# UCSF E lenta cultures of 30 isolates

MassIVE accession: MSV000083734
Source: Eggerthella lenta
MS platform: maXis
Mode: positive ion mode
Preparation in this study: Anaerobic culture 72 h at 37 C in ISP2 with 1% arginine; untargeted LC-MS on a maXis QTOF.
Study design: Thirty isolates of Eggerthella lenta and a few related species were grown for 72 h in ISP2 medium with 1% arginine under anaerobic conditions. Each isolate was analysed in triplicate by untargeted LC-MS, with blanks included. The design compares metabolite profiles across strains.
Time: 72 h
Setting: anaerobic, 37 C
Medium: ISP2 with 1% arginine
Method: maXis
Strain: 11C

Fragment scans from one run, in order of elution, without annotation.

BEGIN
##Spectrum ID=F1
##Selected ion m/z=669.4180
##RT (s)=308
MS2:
123.044 <42>
171.027 <22>
173.070 <21>
179.074 <20>
184.168 <22>
204.102 <25>
209.049 <25>
219.070 <32>
239.081 <22>
253.111 <25>
267.121 <22>
284.023 <20>
351.193 <20>
366.158 <23>
367.190 <27>
367.284 <23>
374.032 <24>
517.788 <22>
577.204 <20>
649.443 <28>
667.398 <23>
669.417 <999>
END

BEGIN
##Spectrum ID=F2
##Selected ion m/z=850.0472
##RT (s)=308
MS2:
211.130 <55>
227.922 <62>
228.913 <63>
229.920 <45>
245.945 <92>
247.929 <106>
248.920 <69>
294.042 <47>
299.932 <83>
319.937 <72>
369.922 <51>
441.209 <50>
563.977 <77>
675.988 <74>
683.073 <52>
687.768 <61>
727.606 <45>
808.005 <999>
809.004 <230>
809.993 <47>
846.422 <66>
847.426 <54>
END

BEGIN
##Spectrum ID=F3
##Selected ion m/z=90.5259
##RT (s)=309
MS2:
77.995 <135>
79.017 <329>
81.960 <110>
82.994 <163>
87.003 <999>
88.022 <150>
88.083 <69>
END

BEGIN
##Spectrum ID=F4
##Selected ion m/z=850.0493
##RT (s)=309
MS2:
155.980 <53>
175.985 <55>
197.059 <42>
207.137 <59>
209.051 <51>
213.050 <43>
215.063 <50>
215.926 <43>
227.928 <56>
228.908 <67>
245.936 <163>
248.916 <66>
299.925 <63>
319.941 <52>
543.953 <110>
655.976 <51>
675.984 <130>
677.010 <44>
807.886 <46>
808.001 <999>
809.013 <225>
850.048 <126>
END

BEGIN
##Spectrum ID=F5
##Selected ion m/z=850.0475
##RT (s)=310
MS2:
113.059 <63>
153.984 <58>
164.961 <50>
169.005 <50>
171.033 <49>
175.990 <106>
181.086 <51>
183.953 <52>
227.925 <47>
228.912 <86>
236.960 <82>
245.936 <99>
339.942 <63>
384.040 <54>
444.522 <51>
454.996 <51>
563.970 <66>
675.983 <117>
808.000 <999>
808.998 <183>
846.536 <66>
850.043 <193>
END

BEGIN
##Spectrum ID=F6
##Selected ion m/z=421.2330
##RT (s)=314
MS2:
123.115 <120>
125.064 <97>
145.047 <97>
157.065 <136>
164.076 <106>
179.034 <125>
211.090 <95>
219.068 <97>
223.032 <109>
235.101 <114>
239.052 <95>
243.036 <97>
249.118 <103>
270.051 <131>
309.056 <114>
317.233 <139>
321.144 <167>
376.349 <95>
416.098 <109>
419.096 <106>
419.196 <178>
421.233 <999>
END

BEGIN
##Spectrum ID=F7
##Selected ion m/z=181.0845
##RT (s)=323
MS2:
97.938 <104>
97.969 <87>
97.991 <127>
113.963 <134>
117.944 <80>
121.089 <131>
123.036 <107>
123.078 <231>
124.010 <104>
124.082 <114>
124.098 <117>
125.935 <94>
128.948 <148>
134.096 <97>
139.005 <67>
141.960 <148>
149.021 <111>
152.892 <97>
158.981 <151>
163.095 <141>
169.944 <101>
181.085 <999>
END

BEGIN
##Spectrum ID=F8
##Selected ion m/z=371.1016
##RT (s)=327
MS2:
91.057 <178>
133.014 <61>
149.043 <109>
178.964 <68>
222.938 <69>
225.045 <65>
248.988 <106>
250.968 <197>
265.019 <90>
267.000 <523>
268.000 <130>
268.979 <176>
269.978 <76>
281.051 <192>
285.010 <799>
286.011 <177>
287.008 <120>
299.062 <169>
300.064 <67>
355.069 <999>
356.071 <302>
357.068 <179>
END

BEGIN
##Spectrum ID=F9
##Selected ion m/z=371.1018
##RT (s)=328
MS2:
91.057 <256>
147.068 <115>
151.025 <100>
191.002 <112>
205.015 <150>
207.032 <91>
223.038 <106>
225.045 <170>
248.990 <246>
250.966 <272>
265.024 <99>
266.998 <762>
268.001 <110>
268.981 <309>
281.053 <124>
285.009 <861>
286.010 <301>
287.013 <225>
299.060 <190>
355.071 <999>
356.072 <591>
357.068 <177>
END

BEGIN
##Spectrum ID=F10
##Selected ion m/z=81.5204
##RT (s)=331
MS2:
76.516 <175>
79.017 <999>
END

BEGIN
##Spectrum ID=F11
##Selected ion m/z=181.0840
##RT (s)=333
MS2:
75.028 <185>
78.006 <99>
97.969 <127>
97.989 <154>
101.949 <127>
111.970 <163>
112.956 <167>
121.063 <99>
123.044 <181>
123.084 <402>
130.983 <131>
139.009 <95>
141.957 <384>
146.997 <158>
157.017 <77>
157.037 <167>
158.025 <163>
163.088 <194>
167.032 <371>
181.082 <999>
END

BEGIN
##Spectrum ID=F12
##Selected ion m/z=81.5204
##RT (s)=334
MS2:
76.515 <530>
79.017 <999>
END

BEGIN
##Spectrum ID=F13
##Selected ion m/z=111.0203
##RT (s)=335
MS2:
77.998 <386>
78.999 <66>
82.997 <208>
87.004 <999>
88.004 <175>
88.022 <50>
90.008 <85>
96.009 <240>
97.011 <170>
99.013 <201>
107.013 <53>
END

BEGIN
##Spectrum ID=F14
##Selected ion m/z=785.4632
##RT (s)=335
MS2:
95.050 <56>
111.054 <56>
123.120 <65>
134.115 <51>
181.088 <53>
195.034 <65>
228.040 <64>
237.117 <53>
271.023 <73>
288.842 <52>
312.176 <56>
421.290 <56>
427.075 <52>
457.984 <51>
463.169 <49>
466.912 <49>
483.217 <53>
491.126 <65>
530.974 <53>
781.535 <67>
783.497 <56>
785.464 <999>
END

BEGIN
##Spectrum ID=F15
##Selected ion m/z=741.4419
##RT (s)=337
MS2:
115.073 <36>
137.054 <31>
139.010 <43>
144.008 <29>
157.020 <53>
169.017 <27>
195.106 <34>
197.076 <29>
225.056 <26>
239.129 <34>
289.019 <34>
292.914 <31>
295.074 <34>
322.250 <34>
351.180 <27>
399.292 <31>
453.222 <29>
472.165 <28>
665.336 <29>
738.495 <27>
739.374 <38>
741.438 <999>
END

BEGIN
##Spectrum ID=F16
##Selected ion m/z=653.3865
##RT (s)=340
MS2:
79.053 <29>
86.094 <27>
110.101 <37>
114.000 <27>
123.084 <51>
124.041 <42>
126.933 <28>
155.068 <58>
157.086 <27>
164.083 <36>
207.117 <35>
214.089 <30>
223.098 <29>
299.121 <37>
308.906 <29>
321.102 <27>
327.146 <27>
341.160 <27>
364.971 <32>
401.028 <30>
445.079 <27>
653.387 <999>
END

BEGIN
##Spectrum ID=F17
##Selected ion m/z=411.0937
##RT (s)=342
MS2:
113.936 <42>
121.102 <69>
123.041 <72>
123.120 <90>
139.003 <90>
148.974 <47>
149.133 <46>
163.109 <43>
181.074 <49>
203.021 <43>
226.995 <48>
233.015 <48>
239.055 <55>
248.121 <50>
283.115 <44>
293.095 <46>
307.191 <53>
323.875 <48>
355.136 <48>
409.177 <59>
409.220 <116>
411.095 <999>
END

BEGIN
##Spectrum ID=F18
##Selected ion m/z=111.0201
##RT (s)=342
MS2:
77.999 <205>
78.998 <43>
82.995 <108>
87.004 <999>
88.004 <89>
88.023 <48>
96.009 <194>
97.011 <184>
98.000 <41>
99.011 <124>
END

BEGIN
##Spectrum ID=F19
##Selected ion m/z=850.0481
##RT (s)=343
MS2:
138.061 <68>
167.940 <59>
175.986 <70>
197.003 <45>
204.110 <47>
212.915 <46>
227.928 <46>
245.936 <174>
316.924 <76>
319.925 <59>
339.941 <78>
413.178 <43>
442.240 <55>
451.953 <54>
474.706 <47>
523.949 <94>
563.965 <76>
675.971 <138>
807.862 <44>
808.004 <999>
808.990 <81>
850.043 <113>
END

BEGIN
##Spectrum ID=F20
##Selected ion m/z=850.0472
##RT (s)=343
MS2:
91.040 <46>
176.992 <41>
188.957 <57>
236.957 <60>
245.059 <45>
245.936 <160>
247.008 <40>
247.937 <49>
250.914 <51>
269.132 <47>
271.114 <40>
277.172 <43>
299.929 <71>
313.165 <41>
340.925 <48>
420.184 <48>
431.948 <105>
675.996 <42>
793.378 <42>
808.003 <999>
808.968 <58>
809.013 <246>
END

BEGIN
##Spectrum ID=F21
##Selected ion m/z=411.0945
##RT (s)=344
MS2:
81.070 <141>
97.067 <136>
109.099 <109>
119.087 <153>
137.057 <133>
137.098 <130>
138.016 <141>
139.004 <141>
162.101 <165>
190.051 <130>
217.194 <109>
223.128 <130>
289.296 <112>
319.153 <147>
319.275 <124>
335.120 <115>
339.134 <109>
339.267 <144>
390.422 <115>
395.334 <109>
409.193 <136>
411.094 <999>
END

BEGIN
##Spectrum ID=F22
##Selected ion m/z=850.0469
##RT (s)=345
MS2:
175.991 <50>
209.078 <47>
227.927 <56>
245.939 <53>
246.922 <64>
248.922 <50>
359.941 <44>
427.130 <44>
563.991 <49>
675.975 <78>
808.002 <999>
808.994 <125>
850.040 <108>
END

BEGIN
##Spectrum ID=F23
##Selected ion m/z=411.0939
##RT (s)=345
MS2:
121.060 <65>
121.102 <65>
123.043 <80>
126.025 <76>
137.056 <82>
148.959 <82>
153.021 <80>
153.086 <78>
163.071 <89>
177.002 <63>
179.065 <78>
186.079 <84>
189.034 <74>
195.096 <66>
211.056 <66>
211.097 <68>
223.063 <70>
230.982 <68>
248.127 <91>
324.968 <63>
409.228 <82>
411.096 <999>
END

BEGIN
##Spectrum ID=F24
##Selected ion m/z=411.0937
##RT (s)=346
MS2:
80.947 <92>
96.091 <103>
113.964 <92>
115.074 <159>
134.089 <90>
137.098 <123>
139.077 <100>
140.070 <92>
144.057 <116>
152.991 <90>
153.028 <92>
189.088 <108>
195.099 <116>
198.164 <98>
233.113 <98>
263.130 <175>
268.097 <95>
303.013 <141>
353.279 <92>
375.265 <100>
381.080 <105>
411.093 <999>
END

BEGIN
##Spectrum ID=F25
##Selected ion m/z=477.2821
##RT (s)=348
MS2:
85.063 <90>
86.099 <88>
123.040 <280>
131.069 <83>
137.059 <136>
138.102 <85>
143.013 <83>
152.971 <107>
158.022 <81>
171.064 <92>
195.003 <99>
201.077 <85>
224.111 <105>
242.022 <81>
273.125 <123>
336.995 <90>
408.100 <101>
417.304 <90>
418.277 <112>
474.348 <85>
475.215 <107>
477.283 <999>
END

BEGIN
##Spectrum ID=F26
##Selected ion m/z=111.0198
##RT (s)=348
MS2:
77.998 <280>
79.000 <141>
79.995 <123>
81.939 <73>
82.996 <145>
84.994 <79>
87.004 <999>
88.005 <344>
89.001 <45>
96.008 <566>
97.009 <398>
98.000 <98>
99.013 <97>
99.030 <49>
99.937 <65>
101.007 <43>
106.013 <75>
109.017 <107>
END

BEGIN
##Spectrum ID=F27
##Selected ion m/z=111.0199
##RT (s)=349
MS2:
77.999 <359>
78.999 <137>
79.998 <49>
82.996 <93>
83.998 <134>
84.995 <42>
87.004 <999>
88.003 <219>
88.020 <47>
95.011 <50>
96.009 <211>
97.009 <254>
98.002 <99>
99.011 <174>
100.013 <102>
105.013 <42>
109.018 <44>
END

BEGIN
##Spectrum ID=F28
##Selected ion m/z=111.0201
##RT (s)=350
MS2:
77.999 <465>
78.999 <160>
79.017 <41>
79.997 <59>
82.996 <168>
83.997 <46>
87.003 <999>
88.004 <444>
89.003 <160>
90.008 <57>
93.004 <63>
96.009 <297>
97.009 <548>
97.029 <75>
98.000 <101>
99.015 <108>
100.017 <84>
105.013 <59>
106.015 <96>
107.021 <43>
END

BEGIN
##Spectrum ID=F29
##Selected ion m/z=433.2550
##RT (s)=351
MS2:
97.066 <240>
123.117 <157>
124.118 <153>
155.109 <231>
163.071 <176>
165.056 <236>
180.128 <185>
188.952 <157>
191.038 <162>
193.133 <176>
195.106 <153>
200.097 <240>
209.085 <157>
209.120 <199>
235.079 <157>
242.916 <190>
249.047 <199>
269.134 <153>
299.069 <185>
375.275 <162>
431.201 <268>
433.250 <999>
END

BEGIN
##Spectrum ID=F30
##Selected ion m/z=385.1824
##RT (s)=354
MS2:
112.048 <176>
123.043 <232>
135.078 <228>
138.134 <188>
149.047 <308>
165.053 <180>
191.003 <252>
197.071 <324>
206.050 <216>
207.033 <799>
209.008 <252>
211.090 <212>
223.062 <476>
225.044 <999>
237.115 <212>
265.020 <276>
281.053 <356>
283.031 <196>
299.064 <591>
309.103 <224>
383.169 <232>
383.205 <216>
END
